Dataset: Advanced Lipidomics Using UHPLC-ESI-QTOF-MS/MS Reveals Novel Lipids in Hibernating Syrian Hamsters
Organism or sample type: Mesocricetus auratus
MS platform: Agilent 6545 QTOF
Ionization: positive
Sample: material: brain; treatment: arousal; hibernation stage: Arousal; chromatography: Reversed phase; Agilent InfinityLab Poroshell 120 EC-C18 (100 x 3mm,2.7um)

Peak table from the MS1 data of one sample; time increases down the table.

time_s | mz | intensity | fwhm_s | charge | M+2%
1074 | 703.538 | 5.7e2 | 178 | - | -
1074 | 632.996 | 5.2e2 | 13 | - | -
1074 | 484.411 | 5.1e2 | 12 | - | -
1074 | 458.326 | 4.8e2 | 12 | - | -
1075 | 166.159 | 9.2e2 | 347 | - | -
1075 | 393.008 | 8.3e2 | 31 | - | -
1075 | 466.371 | 7.0e2 | 10 | - | -
1075 | 715.011 | 5.4e2 | 41 | - | -
1075 | 122.054 | 5.2e2 | 7 | - | -
1075 | 774.981 | 5.1e2 | 7 | - | -
1075 | 297.202 | 5.0e2 | 7 | - | -
1075 | 553.372 | 4.9e2 | 17 | - | -
1075 | 586.459 | 4.7e2 | 7 | - | -
1075 | 558.435 | 4.5e2 | 8 | - | -
1076 | 185.168 | 8.4e2 | 7 | - | -
1076 | 609.593 | 7.4e2 | 280 | - | -
1076 | 144.102 | 5.9e2 | 19 | - | -
1076 | 168.150 | 5.9e2 | 34 | - | -
1076 | 361.223 | 4.8e2 | 14 | - | -
1076 | 950.898 | 4.6e2 | 8 | - | -
1077 | 186.995 | 3.0e3 | 361 | - | -
1077 | 448.999 | 3.0e3 | 110 | - | -
1077 | 269.035 | 2.7e3 | 345 | - | -
1077 | 546.997 | 2.6e3 | 322 | - | -
1077 | 323.007 | 1.9e3 | 337 | - | -
1077 | 405.010 | 1.8e3 | 317 | - | -
1077 | 226.992 | 1.3e3 | 8 | - | -
1077 | 768.986 | 1.3e3 | 242 | - | -
1077 | 644.995 | 1.2e3 | 321 | - | -
1077 | 629.000 | 9.2e2 | 327 | - | -
1077 | 490.986 | 6.7e2 | 19 | - | -
1077 | 382.992 | 5.7e2 | 20 | - | -
1077 | 699.017 | 5.5e2 | 16 | - | -
1077 | 351.037 | 5.3e2 | 7 | - | -
1077 | 617.007 | 5.2e2 | 8 | - | -
1077 | 521.336 | 4.8e2 | 13 | - | -
1077 | 620.954 | 4.6e2 | 7 | - | -
1078 | 531.002 | 2.8e3 | 54 | - | -
1078 | 433.004 | 2.1e3 | 7 | - | -
1078 | 515.007 | 1.8e3 | 5 | - | -
1078 | 351.001 | 1.8e3 | 8 | - | -
1078 | 670.988 | 1.7e3 | 8 | - | -
1078 | 572.990 | 1.5e3 | 15 | - | -
1078 | 654.993 | 1.5e3 | 6 | - | -
1078 | 752.991 | 1.2e3 | 41 | - | -
1078 | 365.105 | 8.1e2 | 86 | - | -
1078 | 736.996 | 8.0e2 | 8 | - | -
1078 | 794.978 | 7.2e2 | 12 | - | -
1078 | 487.012 | 6.0e2 | 10 | - | -
1078 | 810.970 | 5.2e2 | 29 | - | -
1078 | 528.436 | 5.0e2 | 7 | - | -
1078 | 872.907 | 4.7e2 | 7 | - | -
1079 | 228.984 | 2.6e3 | 69 | - | -
1079 | 392.990 | 1.7e3 | 6 | - | -
1079 | 556.996 | 1.6e3 | 5 | - | -
1079 | 104.107 | 1.5e3 | 8 | - | -
1079 | 638.999 | 1.2e3 | 6 | - | -
1079 | 132.138 | 8.9e2 | 39 | - | -
1079 | 696.978 | 6.7e2 | 4 | - | -
1079 | 364.994 | 6.3e2 | 9 | - | -
1079 | 402.234 | 6.3e2 | 11 | - | -
1079 | 200.988 | 5.9e2 | 6 | - | -
1079 | 172.133 | 5.0e2 | 9 | - | -
1080 | 242.976 | 1.2e3 | 7 | - | -
1080 | 270.971 | 1.0e3 | 6 | - | -
1080 | 160.973 | 9.6e2 | 5 | - | -
1080 | 214.982 | 8.0e2 | 48 | - | -
1080 | 334.223 | 6.1e2 | 36 | - | -
1080 | 165.138 | 5.3e2 | 42 | - | -
1081 | 395.412 | 1.0e3 | 4 | - | -
1081 | 246.924 | 9.6e2 | 7 | - | -
1081 | 844.605 | 9.1e2 | 6 | 1 | -
1081 | 179.035 | 6.5e2 | 8 | - | -
1081 | 412.904 | 5.4e2 | 8 | - | -
1081 | 218.929 | 5.3e2 | 4 | - | -
1081 | 358.208 | 4.9e2 | 18 | - | -
1081 | 446.260 | 4.7e2 | 18 | - | -
1082 | 103.956 | 1.9e3 | 9 | - | -
1082 | 164.958 | 1.3e3 | 4 | - | -
1082 | 206.910 | 1.2e3 | 8 | - | -
1082 | 166.957 | 1.2e3 | 5 | - | -
1082 | 306.852 | 1.0e3 | 5 | - | -
1082 | 105.954 | 1.0e3 | 7 | - | -
1082 | 330.900 | 8.9e2 | 5 | - | -
1082 | 818.590 | 7.6e2 | 5 | 1 | -
1082 | 142.938 | 6.0e2 | 6 | - | -
1082 | 166.107 | 4.6e2 | 11 | - | -
1083 | 248.897 | 1.7e3 | 9 | - | -
1083 | 215.223 | 1.5e3 | 6 | - | -
1083 | 227.223 | 1.4e3 | 11 | - | -
1083 | 203.223 | 1.2e3 | 6 | - | -
1083 | 149.931 | 1.2e3 | 6 | - | -
1083 | 146.165 | 1.1e3 | 8 | - | -
1083 | 147.931 | 9.2e2 | 8 | - | -
1083 | 290.885 | 7.4e2 | 6 | - | -
1083 | 348.841 | 6.8e2 | 4 | - | -
1083 | 106.086 | 6.2e2 | 12 | - | -
1084 | 129.139 | 8.8e2 | 7 | - | -
1084 | 158.165 | 8.4e2 | 10 | - | -
1084 | 372.890 | 5.3e2 | 8 | - | -
1085 | 356.919 | 4.7e2 | 27 | - | -
1088 | 157.108 | 7.6e2 | 10 | - | -
1089 | 102.055 | 5.8e2 | 43 | - | -
1090 | 152.071 | 4.8e2 | 28 | - | -
1093 | 192.123 | 5.9e2 | 26 | - | -
1093 | 141.113 | 5.7e2 | 11 | - | -
1094 | 241.154 | 4.8e2 | 15 | - | -
1095 | 376.915 | 4.6e2 | 16 | - | -
1096 | 130.050 | 6.8e2 | 16 | - | -
1099 | 155.974 | 8.2e2 | 9 | - | -
1099 | 237.131 | 5.9e2 | 36 | - | -
1099 | 151.117 | 4.7e2 | 39 | - | -
1102 | 243.170 | 4.6e2 | 17 | - | -
1106 | 272.944 | 4.8e2 | 45 | - | -
1107 | 169.134 | 6.6e2 | 28 | - | -
1110 | 169.132 | 5.1e2 | 14 | - | -
1115 | 157.975 | 1.1e3 | 4 | - | -
1116 | 721.506 | 1.2e3 | 11 | - | -
1116 | 760.583 | 8.4e2 | 10 | 1 | -
1117 | 543.343 | 1.4e3 | 10 | - | -
1119 | 226.181 | 4.8e2 | 17 | - | -
1120 | 209.163 | 4.9e2 | 45 | - | -
1120 | 130.050 | 4.9e2 | 17 | - | -
1122 | 356.254 | 4.6e2 | 10 | - | -
1124 | 251.185 | 6.1e2 | 11 | - | -
1124 | 192.123 | 4.8e2 | 5 | - | -
